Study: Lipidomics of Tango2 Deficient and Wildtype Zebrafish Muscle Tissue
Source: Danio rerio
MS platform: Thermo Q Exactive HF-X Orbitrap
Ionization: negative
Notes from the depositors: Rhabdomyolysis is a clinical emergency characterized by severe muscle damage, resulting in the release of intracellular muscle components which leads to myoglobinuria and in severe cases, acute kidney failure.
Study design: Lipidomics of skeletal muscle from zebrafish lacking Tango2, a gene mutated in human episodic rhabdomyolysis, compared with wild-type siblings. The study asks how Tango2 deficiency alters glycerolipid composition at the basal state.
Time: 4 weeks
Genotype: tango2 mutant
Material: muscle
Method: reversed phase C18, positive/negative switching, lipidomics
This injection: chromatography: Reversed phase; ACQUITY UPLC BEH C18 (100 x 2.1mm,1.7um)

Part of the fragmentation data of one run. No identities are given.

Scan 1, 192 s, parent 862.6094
medium (10-40%) at m/z 110.0652,187.1356,383.3999.
tall (>40%) at m/z 213.0146,216.2566.

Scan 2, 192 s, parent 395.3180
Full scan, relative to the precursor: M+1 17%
short (<10%) at m/z 50.9686,60.9242,72.0205,73.0283,96.9588,286.9931,306.9990,334.9935,335.2894,339.2863,351.3289,353.3050,354.9924,367.3191,374.9911.
medium (10-40%) at m/z 377.3062.
tall (>40%) at m/z 395.3157.

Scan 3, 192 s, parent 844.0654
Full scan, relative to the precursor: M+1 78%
tall (>40%) at m/z 155.8201,211.1801,556.2361,620.3502,844.0743.

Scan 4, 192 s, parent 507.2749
short (<10%) at m/z 78.9580.
tall (>40%) at m/z 281.2491,282.2525.

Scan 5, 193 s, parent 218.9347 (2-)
short (<10%) at m/z 59.9323,84.8686,90.2888,96.2859,166.7115,168.8370,169.9403,175.9612,191.9185,199.0180.
medium (10-40%) at m/z 60.7829,132.9902,170.9880,175.0375,178.9923,190.9928,198.9818.
tall (>40%) at m/z 174.9899,198.9999,215.6447.

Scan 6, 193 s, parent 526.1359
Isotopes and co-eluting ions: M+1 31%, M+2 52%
short (<10%) at m/z 155.8835,168.8912,285.2604,310.6802.
medium (10-40%) at m/z 126.8802,141.8676,157.8628,329.2509.
tall (>40%) at m/z 125.8724,453.1064.

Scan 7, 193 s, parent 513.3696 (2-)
short (<10%) at m/z 60.8115,78.9580,96.9590,215.4299,215.4561.
tall (>40%) at m/z 288.2932.

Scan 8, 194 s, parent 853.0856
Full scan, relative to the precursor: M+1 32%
medium (10-40%) at m/z 213.0141,345.0767.
tall (>40%) at m/z 216.8691,853.0819.

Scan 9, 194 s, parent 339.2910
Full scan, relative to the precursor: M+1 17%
short (<10%) at m/z 179.8234,183.0117,215.2598,278.9878,290.9885,298.9930,301.7046,318.9824,337.3398.
tall (>40%) at m/z 339.2910.

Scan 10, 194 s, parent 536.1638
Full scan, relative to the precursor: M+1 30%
medium (10-40%) at m/z 59.9713,63.0600,183.0357,189.9489,281.2506,329.7842,383.2840,457.2390,463.1356.
tall (>40%) at m/z 122.8934,148.9095,180.9356,419.1472.

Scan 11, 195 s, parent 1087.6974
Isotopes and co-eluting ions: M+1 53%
short (<10%) at m/z 242.0792,701.6580.
medium (10-40%) at m/z 506.3255.
tall (>40%) at m/z 281.2492.

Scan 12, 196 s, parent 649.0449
short (<10%) at m/z 213.0145,238.8074,289.8753,347.0163,367.0172,387.0291,434.0376,521.0248,537.9415,580.0524,586.0986,599.0503,629.0369.
medium (10-40%) at m/z 215.2003,435.0220.
tall (>40%) at m/z 649.0461.

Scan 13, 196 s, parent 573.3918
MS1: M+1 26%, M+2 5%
short (<10%) at m/z 224.0696.
medium (10-40%) at m/z 513.3689.
tall (>40%) at m/z 288.2930.

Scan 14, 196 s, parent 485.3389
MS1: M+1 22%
short (<10%) at m/z 96.9592,301.7023.
tall (>40%) at m/z 288.2931.

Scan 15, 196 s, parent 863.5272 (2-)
medium (10-40%) at m/z 209.2383,213.0123,233.8690,548.7910,649.0508,877.1385.
tall (>40%) at m/z 367.0099,435.0176,650.0571,702.5120.

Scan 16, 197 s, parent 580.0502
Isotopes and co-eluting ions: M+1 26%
short (<10%) at m/z 59.9510,60.9280,78.9578,152.8602,367.0362,452.0254,456.0214,491.0453,559.0380,560.0437.
medium (10-40%) at m/z 215.0512.
tall (>40%) at m/z 580.0502.

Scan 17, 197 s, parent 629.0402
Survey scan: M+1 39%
short (<10%) at m/z 60.9271,154.9261,213.0151,301.7111,320.2084,413.2954,414.2695,463.9009,501.0100,609.0365.
tall (>40%) at m/z 629.0394.

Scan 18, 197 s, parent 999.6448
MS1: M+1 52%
short (<10%) at m/z 478.2941,711.8444.
tall (>40%) at m/z 281.2489.

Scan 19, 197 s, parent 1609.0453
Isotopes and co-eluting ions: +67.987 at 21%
short (<10%) at m/z 201.4242,275.3571,281.2169,301.6630,454.4889,1000.1473,1072.8102,1132.0378,1508.4271.
medium (10-40%) at m/z 506.3253.
tall (>40%) at m/z 215.2718,281.2489.

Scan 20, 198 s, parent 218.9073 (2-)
medium (10-40%) at m/z 55.9641,60.6269,67.5910,80.6695,100.0662,107.3180,112.2493,132.9894,136.8960,144.2198,179.0099,216.3723,227.1732.
tall (>40%) at m/z 170.9874,174.9898,175.0370,178.9926,190.9926,198.9815,198.9997.

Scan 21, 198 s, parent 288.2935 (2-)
short (<10%) at m/z 55.2635,60.6257,100.9421,151.4402,161.7285,166.7481,181.6199,210.8030,217.5616,217.5883,228.9890,240.9912,268.9846,270.1779,276.3630.
tall (>40%) at m/z 288.2930.

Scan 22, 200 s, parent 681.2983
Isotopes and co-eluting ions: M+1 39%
short (<10%) at m/z 53.9264,143.0116,233.1714,285.1280,447.1357,511.1801,525.2029,633.1125.
medium (10-40%) at m/z 60.9236,213.0149,452.0374,453.0344,653.3033.
tall (>40%) at m/z 78.9581,681.2984.

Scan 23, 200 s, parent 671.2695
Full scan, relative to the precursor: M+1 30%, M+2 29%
tall (>40%) at m/z 82.0668,97.9388,232.8671,277.9523.

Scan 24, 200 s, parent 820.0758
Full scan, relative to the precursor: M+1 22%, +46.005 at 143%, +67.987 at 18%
medium (10-40%) at m/z 82.9570,123.9883,141.9556,281.2484,347.0106,446.1554.
tall (>40%) at m/z 820.0765.

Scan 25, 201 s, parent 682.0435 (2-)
short (<10%) at m/z 54.2657,69.3936,79.8652,80.0647,82.4506,118.5371,127.3579,169.7097,178.2668,278.8241,301.7014,469.8413,653.3002.
medium (10-40%) at m/z 60.6174,143.0105,213.0147,217.7960,285.1253,650.0470,654.3077,682.0421.
tall (>40%) at m/z 78.9581,453.0350.

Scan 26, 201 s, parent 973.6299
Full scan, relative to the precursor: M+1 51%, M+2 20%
short (<10%) at m/z 89.9001,470.3089.
medium (10-40%) at m/z 255.2325,703.1810.
tall (>40%) at m/z 281.2491.

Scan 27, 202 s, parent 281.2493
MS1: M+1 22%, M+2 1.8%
short (<10%) at m/z 217.6906.
tall (>40%) at m/z 281.2491.

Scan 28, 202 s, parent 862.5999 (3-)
short (<10%) at m/z 390.7906,596.4910,687.4955,1764.4911.
medium (10-40%) at m/z 1968.8785.
tall (>40%) at m/z 215.3054.

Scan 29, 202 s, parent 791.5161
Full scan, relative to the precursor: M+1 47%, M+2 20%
short (<10%) at m/z 96.9596,104.0304,476.4006,680.5127.
medium (10-40%) at m/z 791.5131.
tall (>40%) at m/z 277.2176.

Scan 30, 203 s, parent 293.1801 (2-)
short (<10%) at m/z 217.4930,252.9874,272.9963.
tall (>40%) at m/z 96.9592,293.1798.

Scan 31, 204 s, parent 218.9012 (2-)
medium (10-40%) at m/z 60.5727,65.9345,67.6751,74.6614,75.1788,82.2532,132.9904,154.9923,159.0078,170.9876,175.0374,190.9923,199.0178.
tall (>40%) at m/z 174.9893,178.9926,198.9819,198.9998.

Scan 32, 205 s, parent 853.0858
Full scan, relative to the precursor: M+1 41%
short (<10%) at m/z 79.9980,324.9026,748.2764.
medium (10-40%) at m/z 213.0141,246.2354,457.4256,509.6055.
tall (>40%) at m/z 216.7553,853.0859.

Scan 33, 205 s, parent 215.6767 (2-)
short (<10%) at m/z 60.7219,60.7248,102.7431,117.8362,118.5147,124.8490,128.9942,145.8596,151.8995,153.1277.
medium (10-40%) at m/z 157.8624,159.0413,166.9923,194.9874,197.1172.
tall (>40%) at m/z 125.8725.

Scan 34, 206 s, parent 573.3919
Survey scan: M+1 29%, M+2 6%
short (<10%) at m/z 78.9580,224.0688,301.7040.
medium (10-40%) at m/z 513.3702.
tall (>40%) at m/z 288.2932.

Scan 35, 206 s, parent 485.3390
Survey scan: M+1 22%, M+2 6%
short (<10%) at m/z 78.9581,196.0382,485.3398.
tall (>40%) at m/z 288.2932.

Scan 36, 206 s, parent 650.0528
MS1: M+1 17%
short (<10%) at m/z 59.9682,78.9579,328.0113,351.2268,367.0194,436.0254,522.0122,630.0368.
medium (10-40%) at m/z 213.0130,217.1011,435.0215.
tall (>40%) at m/z 650.0507.

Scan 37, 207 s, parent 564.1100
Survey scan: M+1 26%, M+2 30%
medium (10-40%) at m/z 61.9873,125.8727,126.8805,128.8775,143.8655,159.8599,215.2057,279.2337,281.2500,288.2922.
tall (>40%) at m/z 127.8698,215.2318,453.1056,455.1040.

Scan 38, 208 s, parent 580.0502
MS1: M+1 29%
short (<10%) at m/z 78.9582,103.1311,120.0363,127.8692,192.1733,201.1456,213.0142,217.0358,219.0992,367.0363,473.3778,491.0479,502.1079,559.0343,560.0452.
tall (>40%) at m/z 580.0502.

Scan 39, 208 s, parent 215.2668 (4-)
short (<10%) at m/z 60.9256,116.9943,128.9951,142.9421,153.1280,187.0018,197.1174,278.3761,375.3407,556.9589.
medium (10-40%) at m/z 60.9287,157.8621,159.0421,166.9919,171.1021,195.0065.
tall (>40%) at m/z 125.8724,182.8587,194.9878.

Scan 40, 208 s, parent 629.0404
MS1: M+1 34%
short (<10%) at m/z 60.9257,283.6898,490.3582,521.0212,598.6259,609.0345.
tall (>40%) at m/z 629.0394.

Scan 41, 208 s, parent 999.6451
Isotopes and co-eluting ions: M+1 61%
short (<10%) at m/z 143.1485,158.1331,291.1947,301.7068,478.2985,574.4048,669.0811,703.5253.
tall (>40%) at m/z 281.2490.

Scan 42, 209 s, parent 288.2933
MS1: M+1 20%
short (<10%) at m/z 60.9244.
tall (>40%) at m/z 288.2931.

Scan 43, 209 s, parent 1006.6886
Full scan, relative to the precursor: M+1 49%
short (<10%) at m/z 142.1773,186.2318,194.9857,246.9163,380.2610,478.2958,485.3394,803.8503.
medium (10-40%) at m/z 288.2926.
tall (>40%) at m/z 281.2492.

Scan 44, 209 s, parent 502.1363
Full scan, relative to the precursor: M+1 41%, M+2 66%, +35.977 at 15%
short (<10%) at m/z 155.8836,159.8780,168.8913,277.2165.
medium (10-40%) at m/z 126.8803,141.8675,157.8625.
tall (>40%) at m/z 125.8725,429.1062.

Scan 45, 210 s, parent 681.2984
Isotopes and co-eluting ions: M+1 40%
short (<10%) at m/z 80.8986,143.0107,203.8588,509.7970,639.8946.
medium (10-40%) at m/z 60.9246,213.0142,285.1261,447.1370,452.0361,453.0341,653.3010.
tall (>40%) at m/z 78.9581,681.2996.

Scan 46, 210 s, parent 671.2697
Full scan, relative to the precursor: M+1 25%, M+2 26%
short (<10%) at m/z 61.6069,65.1420,122.4823,155.4611,171.5780,175.7714,206.3004,227.2635,459.1566.
medium (10-40%) at m/z 60.7971.
tall (>40%) at m/z 215.5562.

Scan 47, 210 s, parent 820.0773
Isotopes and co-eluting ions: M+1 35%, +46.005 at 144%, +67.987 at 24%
medium (10-40%) at m/z 60.9196,60.9239,90.9548,119.8883,218.9157,281.2505,337.1827,416.2569,543.3688,545.5483,702.0634.
tall (>40%) at m/z 820.0776.

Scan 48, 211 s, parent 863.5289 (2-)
medium (10-40%) at m/z 178.3430,633.1982,650.0448,702.1829,953.6932,1212.5342.
tall (>40%) at m/z 367.0149,435.0182.

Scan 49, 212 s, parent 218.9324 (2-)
medium (10-40%) at m/z 60.6120,87.0839,90.7939,117.7642,132.9900,154.9925,158.8929,175.0373,190.9920.
tall (>40%) at m/z 170.9872,174.9898,178.9927,198.9818,199.0000.

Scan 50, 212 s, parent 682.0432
short (<10%) at m/z 73.9482,229.0090,239.0128,285.1275,410.4731,447.1395,492.4757,650.0496,653.2980,654.3073.
medium (10-40%) at m/z 60.9211,143.0109,213.0147.
tall (>40%) at m/z 78.9581,453.0341,682.0461.

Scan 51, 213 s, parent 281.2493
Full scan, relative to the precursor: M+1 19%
short (<10%) at m/z 240.9891.
tall (>40%) at m/z 281.2491.
